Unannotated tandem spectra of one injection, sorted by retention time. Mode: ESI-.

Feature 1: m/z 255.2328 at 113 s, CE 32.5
<pre>
255.2327;100
214.7654;1
</pre>

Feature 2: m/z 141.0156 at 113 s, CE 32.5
<pre>
59.0123;100
</pre>

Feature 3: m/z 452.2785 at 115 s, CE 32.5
<pre>
452.2769;41
367.4154;10
280.0003;9
264.0093;9
237.2215;100
196.0376;50
140.0105;32
78.9574;45
</pre>

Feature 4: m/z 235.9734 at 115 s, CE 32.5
<pre>
235.9736;2
208.9492;2
191.9830;8
158.9352;2
132.0472;2
60.0157;2
59.0123;100
</pre>

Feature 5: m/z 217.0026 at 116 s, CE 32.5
<pre>
217.0028;22
174.9916;40
75.0896;2
59.0123;100
</pre>

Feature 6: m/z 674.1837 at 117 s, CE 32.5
<pre>
602.1608;100
570.1703;32
526.1809;32
511.1606;36
336.2550;14
299.1238;13
173.8103;14
129.9005;11
113.1416;13
112.0314;13
64.0323;11
52.0081;9
</pre>

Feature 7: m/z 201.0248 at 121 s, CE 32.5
<pre>
201.0246;23
159.0140;3
157.0345;7
87.0073;2
59.0123;100
</pre>

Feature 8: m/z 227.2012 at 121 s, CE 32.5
<pre>
227.2011;100
219.8909;2
178.9044;3
146.9394;3
</pre>

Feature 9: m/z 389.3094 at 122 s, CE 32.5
<pre>
321.9351;3
220.9234;3
216.2571;4
149.8936;3
114.0881;3
96.9053;3
59.0122;100
</pre>

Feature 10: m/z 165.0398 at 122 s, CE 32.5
<pre>
165.0399;28
149.0083;100
121.0283;5
92.9999;4
91.0205;2
74.9892;4
</pre>

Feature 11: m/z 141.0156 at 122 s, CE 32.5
<pre>
59.0123;100
</pre>

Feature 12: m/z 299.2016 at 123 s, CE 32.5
<pre>
299.2017;100
191.1275;1
58.9841;1
</pre>

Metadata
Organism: Homo sapiens
MS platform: Thermo Q Exactive Orbitrap
Preparation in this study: 10 uL whole blood extracted with 90 uL cold methanol, vortexed, centrifuged. Reversed-phase C18 (Kinetex), Q Exactive Orbitrap, positive and negative modes, full MS 125-1500 m/z, top 10 data-dependent MS2.
Sample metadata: material: whole blood; clinical group: healthy control; extract: methanol; method: reversed-phase C18, negative mode; disease state: Healthy control
Dataset: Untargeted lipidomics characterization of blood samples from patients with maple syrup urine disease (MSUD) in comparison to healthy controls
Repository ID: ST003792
